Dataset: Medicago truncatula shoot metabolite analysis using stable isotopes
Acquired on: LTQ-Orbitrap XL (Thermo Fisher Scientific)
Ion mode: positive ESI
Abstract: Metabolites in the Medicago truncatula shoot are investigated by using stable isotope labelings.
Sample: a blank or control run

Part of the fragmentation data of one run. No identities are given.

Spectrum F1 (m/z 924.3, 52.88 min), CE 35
341.2   157, 342.1   107, 355.0   395, 356.1   171, 371.0   196, 429.1   823, 430.2   370, 515.7   105, 645.5   115, 650.5   162
651.4   128, 760.5   147, 840.3   154, 867.9   106, 888.5   476, 889.4   999, 906.8   191, 907.8   378

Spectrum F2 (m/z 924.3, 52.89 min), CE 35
267.1   223, 281.4   222, 355.1   660, 356.1   188, 372.1   186, 429.0   999, 430.0   948, 431.1   308, 444.9   186, 446.5   279
648.1   257, 697.6   197, 840.5   350, 868.3   177, 889.6   990, 890.5   821, 907.8   256, 909.0   189

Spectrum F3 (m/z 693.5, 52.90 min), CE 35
327.3   292, 363.4   341, 576.6   355, 577.6   656, 595.5   232, 631.4   244, 632.5   185, 633.3   258, 657.5   450, 658.4   220
663.5   257, 673.5   754, 674.6   876, 675.4   999, 676.0   261, 676.7   356, 677.6   271, 691.6   307

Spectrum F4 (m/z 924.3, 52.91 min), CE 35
267.1   90, 281.1   116, 341.1   273, 355.2   369, 371.1   176, 429.1   999, 444.9   155, 518.9   119, 645.6   67, 780.6   68
838.4   151, 863.6   68, 865.7   59, 877.4   99, 878.3   59, 888.1   298, 888.8   606, 905.8   72

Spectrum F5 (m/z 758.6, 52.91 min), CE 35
477.4   235, 502.7   149, 613.4   120, 627.9   117, 645.6   999, 646.6   341, 653.6   266, 658.7   136, 669.5   377, 670.6   306
694.7   131, 697.6   399, 699.7   273, 711.7   159, 714.0   121, 739.5   569, 740.4   315, 741.6   260

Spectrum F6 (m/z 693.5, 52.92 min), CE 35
327.3   292, 363.4   999, 364.3   286, 465.4   226, 506.7   218, 537.2   137, 573.6   135, 595.6   204, 596.6   259, 608.9   173
631.5   130, 633.4   274, 634.7   167, 636.5   142, 647.8   143, 675.7   788, 676.6   765, 677.8   317

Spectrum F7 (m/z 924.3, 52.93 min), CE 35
325.2   177, 341.2   353, 355.2   834, 356.3   209, 371.0   308, 429.1   999, 430.2   801, 437.6   120, 445.0   181, 446.2   236
627.6   157, 669.3   222, 839.7   444, 880.8   133, 888.4   581, 889.6   914, 906.5   228, 908.0   226

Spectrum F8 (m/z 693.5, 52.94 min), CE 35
363.4   245, 391.6   187, 491.6   179, 576.8   589, 577.6   710, 631.2   291, 632.7   185, 633.8   353, 647.6   161, 656.9   315
657.9   333, 673.6   770, 674.3   539, 675.1   999, 675.9   572, 676.8   203, 677.5   154, 691.7   535

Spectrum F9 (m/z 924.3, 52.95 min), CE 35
325.1   145, 341.1   317, 355.1   337, 358.7   110, 371.1   119, 429.0   999, 445.1   200, 601.8   122, 694.6   115, 757.8   121
781.4   123, 838.1   146, 865.2   102, 877.9   126, 881.3   98, 887.7   234, 888.5   665, 905.6   285

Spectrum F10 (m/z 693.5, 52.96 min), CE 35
327.3   607, 339.5   175, 363.4   708, 364.4   253, 433.7   168, 465.6   248, 494.4   254, 519.5   225, 543.4   182, 564.1   169
591.7   183, 595.4   190, 596.6   340, 633.6   302, 648.5   290, 675.5   999, 676.5   537, 677.4   616

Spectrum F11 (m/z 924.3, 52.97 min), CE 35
282.1   166, 341.0   299, 355.2   731, 371.1   427, 371.9   137, 429.0   999, 430.0   748, 445.0   177, 629.6   183, 647.4   238
650.7   157, 808.6   135, 839.9   254, 868.0   184, 888.3   510, 889.1   931, 906.3   152, 907.4   289

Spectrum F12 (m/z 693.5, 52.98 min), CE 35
363.4   477, 389.3   184, 463.6   204, 519.6   193, 547.5   235, 576.6   181, 577.7   538, 595.5   342, 617.6   168, 631.8   179
633.5   329, 657.3   223, 673.8   792, 674.8   749, 675.6   999, 676.9   286, 677.6   246, 691.6   279

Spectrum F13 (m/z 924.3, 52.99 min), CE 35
281.2   218, 341.2   360, 355.3   579, 371.0   412, 429.1   999, 445.0   188, 518.8   123, 584.7   94, 645.3   113, 650.7   241
667.6   147, 735.6   92, 755.7   96, 838.6   176, 865.7   196, 887.7   135, 888.7   668, 906.0   132

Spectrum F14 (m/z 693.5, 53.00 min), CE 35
320.3   133, 327.3   319, 363.3   839, 364.2   236, 392.1   139, 439.5   131, 489.7   166, 504.4   121, 505.4   179, 521.4   146
561.4   149, 595.6   216, 596.5   273, 633.5   150, 649.6   221, 675.6   999, 676.6   957, 677.7   228

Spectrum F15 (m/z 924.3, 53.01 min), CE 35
317.4   128, 341.2   217, 342.1   151, 355.0   389, 356.2   269, 371.1   148, 429.1   693, 430.2   537, 444.9   144, 597.4   120
627.7   148, 646.2   187, 793.4   129, 839.2   374, 840.2   297, 888.9   827, 889.7   999, 907.1   466

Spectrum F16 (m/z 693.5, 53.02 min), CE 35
363.3   404, 364.5   226, 517.8   220, 575.5   426, 577.7   680, 578.5   246, 595.7   207, 604.7   206, 629.8   195, 633.7   445
635.5   218, 657.1   248, 673.6   648, 674.6   534, 675.5   999, 676.6   382, 677.7   511, 691.5   407

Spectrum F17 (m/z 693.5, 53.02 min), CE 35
327.3   342, 363.4   999, 364.4   227, 381.5   117, 439.4   117, 465.5   129, 490.0   123, 551.2   118, 588.3   128, 595.4   221
596.7   324, 633.8   210, 634.6   226, 662.4   118, 675.7   921, 676.6   957, 677.7   380, 693.9   161

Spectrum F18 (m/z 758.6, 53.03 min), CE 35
496.6   195, 502.7   275, 557.5   190, 558.8   182, 570.4   168, 600.6   181, 627.7   258, 645.6   855, 646.7   999, 669.6   282
670.5   399, 695.3   265, 697.4   261, 699.3   374, 700.0   513, 712.0   212, 739.6   609, 740.6   507

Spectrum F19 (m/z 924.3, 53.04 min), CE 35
325.1   89, 341.2   120, 355.1   332, 371.1   313, 429.0   799, 444.9   179, 502.6   120, 576.7   112, 611.3   115, 667.6   90
668.6   83, 867.1   90, 872.6   154, 877.6   163, 887.2   99, 888.5   999, 905.8   225, 907.1   111

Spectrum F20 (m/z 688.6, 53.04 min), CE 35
359.5   319, 488.0   202, 525.5   159, 573.5   240, 590.4   649, 600.6   233, 601.5   337, 627.0   182, 628.3   425, 629.7   526
630.8   330, 641.2   165, 642.2   329, 653.1   479, 653.8   470, 669.7   543, 670.5   999, 671.5   407

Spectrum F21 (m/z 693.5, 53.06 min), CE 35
363.3   280, 562.7   185, 572.9   201, 576.5   223, 577.6   986, 595.3   272, 605.5   215, 626.0   231, 631.3   216, 633.6   551
634.8   211, 657.6   542, 673.9   455, 674.6   363, 675.4   999, 676.4   586, 677.1   282, 691.6   238

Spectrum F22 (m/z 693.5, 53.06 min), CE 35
268.3   134, 305.3   198, 327.4   385, 363.4   840, 364.3   261, 397.8   174, 447.2   230, 491.7   177, 505.4   176, 506.4   252
551.5   133, 596.7   191, 620.3   229, 633.5   253, 663.3   178, 675.5   999, 676.6   830, 677.6   574

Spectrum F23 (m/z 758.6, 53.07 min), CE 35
371.1   141, 474.4   131, 496.2   173, 501.3   164, 641.4   145, 645.6   956, 646.6   409, 653.5   244, 657.9   134, 669.4   229
670.4   317, 684.3   146, 695.6   187, 697.8   253, 699.7   172, 739.6   999, 740.7   781, 742.3   141

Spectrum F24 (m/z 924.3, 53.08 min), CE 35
281.2   233, 325.2   114, 341.1   322, 355.1   747, 429.1   999, 445.1   251, 641.6   130, 663.8   138, 667.8   104, 695.4   121
707.6   121, 755.2   126, 849.8   120, 865.6   175, 878.4   218, 888.0   421, 888.7   699, 906.1   223

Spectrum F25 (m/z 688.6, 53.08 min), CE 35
359.4   148, 433.2   247, 531.3   158, 542.8   159, 573.6   183, 583.5   192, 590.4   552, 614.7   198, 627.0   211, 628.9   197
629.5   450, 630.5   323, 644.7   148, 652.7   284, 653.6   399, 669.6   155, 670.6   999, 671.5   517

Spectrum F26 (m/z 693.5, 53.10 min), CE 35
363.2   200, 387.5   156, 533.2   238, 561.5   220, 577.7   388, 578.7   192, 595.5   294, 607.3   218, 631.5   166, 633.8   184
657.3   830, 658.4   180, 674.0   999, 674.8   298, 675.4   826, 676.1   376, 677.2   316, 691.7   401

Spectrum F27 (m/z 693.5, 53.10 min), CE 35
305.4   127, 327.3   517, 363.5   999, 364.5   169, 397.2   126, 465.6   257, 492.8   168, 536.4   137, 548.6   144, 575.4   141
596.0   323, 633.4   268, 649.5   229, 663.4   171, 675.6   639, 676.6   382, 677.7   516, 678.5   133

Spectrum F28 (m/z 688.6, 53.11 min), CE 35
500.1   164, 501.2   163, 529.0   163, 573.5   303, 590.7   305, 600.6   377, 625.2   331, 627.0   263, 628.6   311, 629.6   312
630.8   333, 641.5   306, 642.9   330, 643.6   310, 653.3   424, 669.6   652, 670.6   999, 671.6   786

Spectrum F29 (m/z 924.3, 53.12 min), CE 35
325.1   169, 341.2   207, 355.2   590, 370.9   172, 429.1   999, 445.0   281, 643.2   136, 755.7   189, 838.5   277, 839.5   234
849.5   177, 850.4   205, 864.0   488, 877.3   205, 888.4   504, 889.0   321, 905.6   291, 906.6   140

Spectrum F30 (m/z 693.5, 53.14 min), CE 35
363.4   470, 419.5   138, 563.5   162, 573.6   145, 577.3   716, 578.7   116, 593.7   133, 595.1   154, 595.7   159, 633.4   468
656.6   148, 657.5   353, 663.4   299, 673.9   297, 675.2   999, 676.5   283, 677.4   177, 691.7   317

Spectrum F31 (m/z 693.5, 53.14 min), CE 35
307.2   275, 327.3   373, 363.4   767, 364.4   285, 465.5   292, 505.5   209, 523.2   330, 559.5   156, 595.7   418, 596.5   247
609.3   227, 619.5   254, 633.7   241, 663.4   254, 665.5   218, 675.5   999, 676.6   606, 677.5   558

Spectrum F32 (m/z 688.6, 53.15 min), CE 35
265.1   176, 267.3   150, 269.2   144, 359.2   299, 474.8   158, 573.6   256, 587.2   165, 590.4   209, 614.2   209, 625.4   146
628.5   222, 630.1   507, 641.6   205, 643.5   218, 653.3   631, 669.6   395, 670.6   999, 671.3   705

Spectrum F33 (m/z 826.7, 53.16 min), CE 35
398.6   142, 449.5   247, 451.5   108, 452.7   113, 547.3   109, 611.6   119, 623.8   136, 679.4   132, 698.7   125, 725.7   111
741.5   572, 763.6   999, 766.8   188, 767.5   104, 780.5   145, 795.8   120, 808.6   736, 809.7   354

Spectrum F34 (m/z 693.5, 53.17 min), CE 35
363.3   532, 435.3   228, 576.7   370, 577.7   671, 595.5   202, 617.6   209, 619.6   326, 629.1   191, 633.7   410, 647.3   199
657.6   335, 663.6   309, 673.6   523, 674.7   774, 675.4   999, 676.5   559, 677.7   456, 691.7   285

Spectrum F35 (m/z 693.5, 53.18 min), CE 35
307.5   90, 327.2   219, 363.5   999, 364.3   188, 437.4   79, 465.4   162, 522.7   85, 581.4   79, 595.4   173, 596.7   180
631.9   99, 633.8   133, 634.6   202, 649.6   143, 675.4   488, 676.6   665, 677.6   405, 693.7   117

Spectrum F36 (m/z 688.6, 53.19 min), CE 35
355.2   253, 359.3   202, 371.1   292, 585.2   225, 586.0   286, 590.5   497, 625.6   288, 627.0   572, 627.7   370, 629.6   384
630.6   208, 642.6   378, 643.5   175, 644.7   188, 653.4   850, 670.0   999, 670.9   639, 671.8   541

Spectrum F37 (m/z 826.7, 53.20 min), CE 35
452.9   98, 477.4   73, 628.6   91, 667.5   76, 696.4   108, 733.2   84, 737.8   87, 741.6   508, 763.6   999, 767.7   162
780.7   212, 781.9   98, 782.7   107, 785.7   221, 808.2   401, 808.9   261, 809.7   346, 823.6   67

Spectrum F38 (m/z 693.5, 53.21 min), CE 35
361.2   140, 449.1   175, 489.5   138, 575.5   146, 576.5   139, 577.6   333, 591.4   195, 595.5   183, 617.4   164, 630.4   135
631.6   268, 633.5   174, 640.0   187, 673.5   367, 674.5   386, 675.5   999, 676.5   318, 677.6   295

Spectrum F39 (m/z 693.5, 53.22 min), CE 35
307.5   304, 327.2   488, 363.3   723, 364.4   358, 397.2   249, 437.1   251, 438.3   240, 465.5   224, 559.7   170, 563.5   183
590.6   176, 596.5   169, 631.3   330, 635.4   161, 636.8   160, 675.5   878, 676.6   999, 677.4   913

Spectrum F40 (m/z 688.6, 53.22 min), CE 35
312.2   224, 422.3   170, 479.3   182, 502.8   351, 575.6   200, 590.4   435, 599.6   268, 613.9   186, 625.6   302, 627.3   173
627.9   268, 628.7   429, 629.7   522, 630.6   679, 653.5   885, 669.6   827, 670.5   722, 671.5   999

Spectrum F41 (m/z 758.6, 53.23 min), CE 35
477.4   446, 502.6   191, 529.6   233, 586.3   203, 600.7   227, 625.7   178, 643.6   203, 645.7   999, 646.5   340, 657.6   233
669.5   433, 670.6   236, 697.4   353, 699.7   272, 700.7   241, 739.7   933, 740.6   467, 741.5   193

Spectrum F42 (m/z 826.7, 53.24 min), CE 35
273.1   153, 379.4   135, 530.2   198, 569.5   195, 577.4   146, 646.5   147, 653.8   253, 696.4   142, 741.6   675, 763.6   999
766.1   315, 768.9   136, 780.9   135, 781.9   136, 782.9   311, 808.1   727, 808.8   959, 809.7   309

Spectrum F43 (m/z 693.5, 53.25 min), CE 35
327.2   184, 363.2   237, 447.5   191, 463.6   139, 576.5   235, 577.6   536, 589.5   197, 631.8   189, 633.5   363, 634.7   179
657.3   275, 663.4   179, 673.6   297, 674.2   186, 675.3   999, 676.5   229, 677.6   259, 691.6   307

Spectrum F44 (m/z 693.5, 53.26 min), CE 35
312.3   110, 327.4   192, 348.7   119, 363.5   999, 405.5   200, 439.2   115, 465.4   346, 569.8   154, 575.5   112, 595.4   146
596.7   401, 613.5   138, 614.7   122, 620.6   285, 648.4   200, 675.7   702, 676.6   392, 677.6   371

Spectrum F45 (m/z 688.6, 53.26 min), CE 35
359.4   113, 431.3   84, 437.8   92, 444.6   109, 590.5   132, 599.5   105, 625.5   115, 626.5   160, 627.7   150, 628.6   269
629.7   135, 643.8   91, 652.6   107, 653.5   359, 656.6   78, 669.6   181, 670.7   999, 671.6   174

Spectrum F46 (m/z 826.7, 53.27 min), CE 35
436.1   92, 480.4   90, 571.7   95, 608.7   98, 646.7   169, 651.6   87, 700.7   104, 725.0   150, 741.7   284, 752.6   118
763.5   999, 768.9   183, 780.5   114, 781.7   132, 783.8   203, 791.6   115, 808.5   378, 809.7   215

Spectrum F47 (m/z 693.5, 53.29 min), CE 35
363.5   242, 365.5   145, 463.5   254, 573.3   148, 575.7   174, 576.7   295, 577.7   424, 631.5   291, 633.5   270, 645.8   252
656.4   148, 657.4   340, 673.4   283, 674.3   819, 675.3   999, 676.4   555, 677.6   186, 691.5   312

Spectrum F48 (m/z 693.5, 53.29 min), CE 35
327.2   494, 363.4   999, 364.5   127, 404.3   118, 439.8   134, 595.5   140, 596.6   121, 619.7   224, 631.5   124, 633.4   256
634.6   229, 647.4   129, 657.4   286, 659.5   124, 663.5   172, 675.7   846, 676.6   492, 677.6   337

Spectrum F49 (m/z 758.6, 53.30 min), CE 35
476.0   246, 496.4   438, 502.6   236, 600.4   267, 645.5   999, 646.6   509, 653.6   270, 657.7   354, 669.6   482, 670.4   376
684.7   243, 697.1   262, 698.0   541, 699.6   403, 721.6   385, 739.6   982, 740.6   339, 741.7   421

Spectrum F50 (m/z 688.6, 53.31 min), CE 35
359.4   187, 369.2   176, 371.0   238, 372.4   228, 461.5   336, 531.5   176, 590.5   259, 599.9   264, 626.1   166, 628.9   600
635.1   215, 643.5   200, 653.5   999, 656.9   338, 669.8   522, 670.6   683, 671.3   399, 671.9   291

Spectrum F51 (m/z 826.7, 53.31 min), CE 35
494.8   135, 526.5   93, 534.4   114, 598.4   109, 618.7   152, 634.4   99, 694.4   112, 741.5   999, 763.6   652, 766.0   88
767.7   267, 768.4   256, 780.6   159, 791.0   107, 794.4   100, 795.7   157, 808.4   647, 809.1   201

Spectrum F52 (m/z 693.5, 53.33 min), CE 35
363.3   510, 364.3   258, 463.4   257, 503.5   260, 563.6   272, 576.4   294, 577.5   523, 595.6   370, 631.4   401, 633.4   289
657.5   453, 663.5   624, 673.9   974, 674.7   773, 675.3   999, 676.4   592, 677.5   606, 691.6   515

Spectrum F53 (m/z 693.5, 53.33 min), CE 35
327.2   218, 341.5   115, 361.2   135, 363.4   921, 364.4   273, 437.3   113, 445.8   226, 521.6   166, 564.6   221, 585.8   112
587.8   138, 595.8   154, 596.6   237, 660.7   187, 662.9   191, 675.4   758, 676.6   999, 677.7   268

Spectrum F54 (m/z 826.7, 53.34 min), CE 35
386.9   121, 544.7   108, 546.6   97, 581.5   102, 622.4   115, 693.6   124, 696.4   153, 726.7   107, 738.7   124, 741.5   562
763.6   999, 768.1   159, 769.0   296, 780.5   125, 783.0   145, 808.5   927, 809.4   201, 810.0   153

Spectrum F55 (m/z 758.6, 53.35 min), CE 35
341.3   184, 476.4   261, 502.3   252, 503.4   299, 600.3   196, 628.7   183, 642.7   203, 645.5   732, 646.6   378, 653.6   414
657.3   318, 669.0   224, 669.7   221, 697.9   370, 698.8   271, 699.6   549, 739.5   929, 740.5   999

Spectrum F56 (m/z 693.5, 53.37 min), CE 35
363.3   380, 505.5   277, 577.5   970, 589.5   272, 603.4   299, 631.5   364, 632.7   257, 633.6   333, 647.3   316, 656.4   230
657.6   561, 663.4   566, 673.4   894, 674.4   423, 675.3   999, 676.5   592, 677.5   919, 691.8   610

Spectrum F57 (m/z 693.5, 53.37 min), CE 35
327.2   228, 363.4   999, 364.5   150, 417.4   114, 437.4   236, 461.5   153, 465.3   273, 517.5   128, 535.8   123, 590.6   138
595.5   198, 596.5   245, 606.4   115, 633.6   171, 659.1   316, 675.6   918, 676.6   620, 677.5   311

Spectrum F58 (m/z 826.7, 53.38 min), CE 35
255.2   107, 454.5   87, 508.4   88, 524.5   136, 592.5   140, 598.5   123, 663.6   106, 699.8   97, 732.5   223, 738.4   162
741.4   401, 763.4   999, 769.6   145, 783.9   96, 784.8   97, 791.3   283, 807.7   170, 808.6   508

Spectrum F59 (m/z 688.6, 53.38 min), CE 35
310.4   174, 359.2   215, 431.2   185, 515.6   157, 549.7   197, 558.5   154, 590.6   420, 625.4   409, 627.7   221, 628.9   687
629.7   397, 630.7   160, 641.9   447, 652.8   381, 653.8   392, 669.6   156, 670.5   999, 671.6   318

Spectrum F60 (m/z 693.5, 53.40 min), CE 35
327.3   262, 363.4   420, 576.3   297, 577.6   506, 595.6   229, 619.3   216, 631.6   252, 633.7   267, 645.6   315, 647.6   234
657.4   426, 663.4   405, 673.5   557, 674.3   999, 675.3   834, 676.5   670, 677.6   524, 691.7   339
